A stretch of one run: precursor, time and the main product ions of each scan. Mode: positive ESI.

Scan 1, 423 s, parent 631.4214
peak,mass/charge,relative abundance (%)
1,629.4904,5
2,629.2338,100
3,508.2029,5
4,507.1925,8
5,410.1264,15
6,409.1237,27
7,365.1363,4
8,338.1078,4
9,337.0995,13
10,262.1104,9
11,261.1089,30
12,243.0957,11
13,240.2057,4
14,144.0738,4

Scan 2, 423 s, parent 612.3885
peak,mass/charge,relative abundance (%)
1,610.4405,37
2,609.9384,100
3,609.4334,100
4,603.9047,8
5,602.4313,11
6,601.4253,13
7,600.9207,18
8,396.3668,24
9,395.3635,37
10,376.1942,8
11,337.0977,16
12,311.2545,9
13,177.1100,19
14,133.0867,11

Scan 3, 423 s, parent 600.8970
peak,mass/charge,relative abundance (%)
1,599.3685,14
2,598.8870,12
3,589.6874,8
4,545.8422,8
5,371.7766,7
6,366.1357,40
7,365.1355,100
8,360.1802,8
9,318.1877,8
10,311.2544,10
11,261.1082,15
12,205.1222,7
13,205.0738,7
14,204.1751,8

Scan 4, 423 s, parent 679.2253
peak,mass/charge,relative abundance (%)
1,677.4743,7
2,550.3292,3
3,383.3230,3
4,367.1393,8
5,366.1365,17
6,365.1335,100
7,359.2187,3
8,339.1087,5
9,338.1078,10
10,337.1043,41
11,190.1137,3
12,122.1049,3
13,119.0725,3
14,105.0296,4

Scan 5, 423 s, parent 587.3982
peak,mass/charge,relative abundance (%)
1,585.5142,22
2,581.8872,56
3,579.9140,42
4,579.4115,81
5,578.9066,100
6,556.8785,23
7,337.1046,32
8,333.1906,27
9,273.1530,24
10,243.1203,22
11,215.0286,21
12,177.1092,42
13,133.0838,72
14,117.0872,45

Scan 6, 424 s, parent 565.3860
peak,mass/charge,relative abundance (%)
1,559.8785,19
2,559.3793,44
3,558.4022,20
4,557.4038,76
5,556.8989,100
6,461.2625,16
7,459.2850,14
8,366.1352,17
9,365.1365,16
10,325.1973,14
11,177.1125,26
12,134.0853,14
13,133.0829,51
14,118.0940,14

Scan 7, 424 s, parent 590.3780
peak,mass/charge,relative abundance (%)
1,588.4229,40
2,587.9228,100
3,587.4213,72
4,579.9090,10
5,579.4142,9
6,578.9069,17
7,412.3640,7
8,377.2160,7
9,366.1380,7
10,338.1059,8
11,327.7705,8
12,285.2780,8
13,177.1114,6
14,133.0842,7

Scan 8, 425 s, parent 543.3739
peak,mass/charge,relative abundance (%)
1,540.8979,8
2,537.8663,13
3,537.3574,7
4,536.3948,9
5,535.8843,29
6,535.3859,52
7,534.8802,100
8,415.8229,7
9,337.1040,10
10,239.1503,10
11,177.1086,9
12,133.0835,24
13,117.0862,9
14,102.0679,10

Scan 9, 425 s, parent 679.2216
peak,mass/charge,relative abundance (%)
1,677.4655,3
2,677.4237,3
3,677.3507,8
4,676.4615,3
5,671.5134,3
6,367.1473,4
7,367.1388,3
8,367.1251,6
9,366.1374,19
10,365.1342,100
11,338.1053,13
12,337.1033,48
13,199.1219,3
14,190.1194,4

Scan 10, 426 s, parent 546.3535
peak,mass/charge,relative abundance (%)
1,544.4001,40
2,543.8961,90
3,543.3953,100
4,537.8633,13
5,537.3604,24
6,536.3909,9
7,535.8754,15
8,535.3857,62
9,534.8832,30
10,337.1035,16
11,285.2761,17
12,177.1101,9
13,133.0831,11
14,102.0659,9

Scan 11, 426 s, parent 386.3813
peak,mass/charge,relative abundance (%)
1,369.3883,28
2,368.3859,100
3,366.3322,12
4,363.6603,11
5,350.3819,14
6,338.3726,9
7,326.2140,10
8,325.3759,9
9,324.3566,15
10,261.2238,10
11,261.0503,9
12,256.0887,9
13,195.0997,10
14,109.1048,10

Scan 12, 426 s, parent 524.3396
peak,mass/charge,relative abundance (%)
1,522.3830,63
2,521.8849,100
3,521.3845,90
4,516.3517,14
5,515.8475,30
6,515.3488,28
7,513.8728,28
8,513.3712,58
9,512.8690,71
10,365.1371,14
11,221.1356,11
12,177.1101,14
13,133.0844,17
14,102.0668,12

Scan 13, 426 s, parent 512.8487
peak,mass/charge,relative abundance (%)
1,504.8562,47
2,504.3548,100
3,493.3506,35
4,414.7643,29
5,409.0503,27
6,406.2470,37
7,371.7833,31
8,329.2878,26
9,320.1950,24
10,285.2683,29
11,254.1485,22
12,177.1069,37
13,177.0899,33
14,133.0855,34

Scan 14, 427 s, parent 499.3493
peak,mass/charge,relative abundance (%)
1,494.3439,5
2,493.8361,14
3,493.3363,28
4,492.3600,10
5,491.8596,19
6,491.3565,56
7,490.8573,100
8,392.7456,5
9,384.7290,5
10,384.2334,6
11,327.7642,7
12,261.1083,8
13,177.0912,6
14,133.0848,11

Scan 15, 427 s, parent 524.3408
peak,mass/charge,relative abundance (%)
1,522.3868,55
2,522.2106,10
3,521.8865,90
4,521.3845,100
5,515.8522,14
6,515.3506,44
7,514.3726,10
8,513.8683,16
9,513.3704,51
10,512.8704,34
11,365.1334,9
12,221.1367,13
13,133.0829,17
14,102.0646,8

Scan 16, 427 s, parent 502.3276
peak,mass/charge,relative abundance (%)
1,500.3701,23
2,499.8731,71
3,499.3681,100
4,494.3386,19
5,493.8357,38
6,493.3362,32
7,492.3577,12
8,491.8596,31
9,491.3582,67
10,490.8581,96
11,395.2211,15
12,265.1646,9
13,177.1115,10
14,133.0863,13

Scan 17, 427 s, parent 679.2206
peak,mass/charge,relative abundance (%)
1,606.3102,2
2,508.3424,2
3,436.7339,3
4,397.2276,2
5,367.1402,2
6,366.1374,21
7,365.1339,100
8,339.1046,2
9,338.1035,12
10,337.1024,42
11,265.1296,2
12,179.1073,2
13,107.0462,3
14,105.0328,3

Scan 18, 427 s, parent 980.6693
peak,mass/charge,relative abundance (%)
1,964.6896,100
2,963.6860,81
3,723.4707,72
4,366.1310,69
5,365.1291,67
6,310.3252,64
7,298.1538,69
8,271.1458,67
9,242.0521,67
10,213.2192,69
11,194.0736,64
12,185.1278,64
13,168.1013,69
14,117.0915,72

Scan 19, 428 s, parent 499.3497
peak,mass/charge,relative abundance (%)
1,493.8337,22
2,493.3332,35
3,491.8560,21
4,491.3585,50
5,490.8572,100
6,482.3390,8
7,392.7444,6
8,384.7346,6
9,372.2920,5
10,265.1599,5
11,261.1060,5
12,243.1487,6
13,177.1098,8
14,133.0847,8

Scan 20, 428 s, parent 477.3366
peak,mass/charge,relative abundance (%)
1,471.8219,17
2,471.3206,31
3,470.3428,5
4,469.8449,9
5,469.3449,41
6,468.8432,100
7,467.9564,3
8,371.2303,6
9,370.7355,6
10,362.2187,7
11,350.2697,3
12,254.1367,4
13,177.1111,5
14,133.0846,9

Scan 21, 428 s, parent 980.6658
peak,mass/charge,relative abundance (%)
1,970.5494,63
2,963.6918,100
3,482.0515,74
4,429.2706,66
5,398.8769,63
6,365.1374,60
7,329.3022,60
8,280.1935,66
9,279.1794,66
10,265.1588,57
11,257.1493,57
12,221.1385,57
13,177.1067,74
14,133.0820,66

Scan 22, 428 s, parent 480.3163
peak,mass/charge,relative abundance (%)
1,478.3611,11
2,477.8583,64
3,477.3567,91
4,472.3173,15
5,471.8237,45
6,471.3217,76
7,469.8452,32
8,469.3434,75
9,468.8455,100
10,371.2305,12
11,362.7192,10
12,177.1113,12
13,141.1143,10
14,133.0846,17

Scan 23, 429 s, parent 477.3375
peak,mass/charge,relative abundance (%)
1,471.8198,17
2,471.3220,28
3,470.3480,5
4,469.8461,24
5,469.3439,59
6,468.8442,100
7,460.3295,4
8,373.2139,5
9,370.7365,7
10,362.2217,6
11,329.2986,4
12,177.1107,7
13,133.0837,12
14,102.0660,6

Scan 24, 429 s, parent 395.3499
peak,mass/charge,relative abundance (%)
1,289.2829,40
2,255.2061,51
3,227.1796,36
4,213.1626,36
5,201.1592,32
6,173.1315,33
7,160.1184,36
8,159.1156,100
9,147.1141,52
10,145.0990,73
11,133.0983,85
12,119.0842,35
13,117.0679,42
14,105.0685,35

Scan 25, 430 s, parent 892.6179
peak,mass/charge,relative abundance (%)
1,890.5428,21
2,876.6347,60
3,875.6324,100
4,864.8683,24
5,397.1832,20
6,373.3296,25
7,337.0986,24
8,330.3118,28
9,329.3052,35
10,309.1925,47
11,285.2753,40
12,177.1117,24
13,148.0880,20
14,133.0849,77

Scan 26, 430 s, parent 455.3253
peak,mass/charge,relative abundance (%)
1,450.3127,9
2,449.8099,9
3,449.3070,52
4,447.8333,24
5,447.3305,42
6,446.8303,100
7,438.8126,9
8,435.3594,11
9,351.2010,10
10,340.7119,8
11,340.2073,12
12,210.1098,8
13,177.1121,8
14,133.0827,13

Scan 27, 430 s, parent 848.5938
peak,mass/charge,relative abundance (%)
1,833.6119,12
2,832.6074,38
3,831.6068,100
4,441.2648,12
5,365.1386,16
6,329.2996,31
7,309.1931,18
8,286.2823,25
9,285.2741,18
10,265.1599,12
11,221.1386,30
12,177.1105,19
13,134.0816,14
14,133.0821,33

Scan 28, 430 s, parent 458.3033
peak,mass/charge,relative abundance (%)
1,456.3456,25
2,455.8431,25
3,455.3410,45
4,450.3129,34
5,449.8088,51
6,449.3083,100
7,447.8354,33
8,447.3316,83
9,446.8323,61
10,438.3198,18
11,351.1921,26
12,340.2126,21
13,285.2782,15
14,133.0831,18

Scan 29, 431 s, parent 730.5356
peak,mass/charge,relative abundance (%)
1,710.3596,23
2,661.4689,24
3,455.2914,31
4,450.2572,23
5,422.3620,24
6,366.1328,29
7,365.1335,35
8,317.7060,26
9,289.2349,34
10,232.1250,23
11,231.1940,54
12,177.1094,23
13,173.1509,100
14,134.0839,24

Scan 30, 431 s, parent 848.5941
peak,mass/charge,relative abundance (%)
1,833.6072,20
2,832.6066,49
3,831.6058,100
4,637.4825,7
5,353.2165,10
6,329.3058,21
7,309.1902,8
8,285.2755,19
9,283.1665,7
10,265.1639,14
11,221.1342,10
12,219.1218,8
13,177.1109,21
14,133.0846,23

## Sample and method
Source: Homo sapiens
MS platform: maXis
Sample: material: skin swab
Title: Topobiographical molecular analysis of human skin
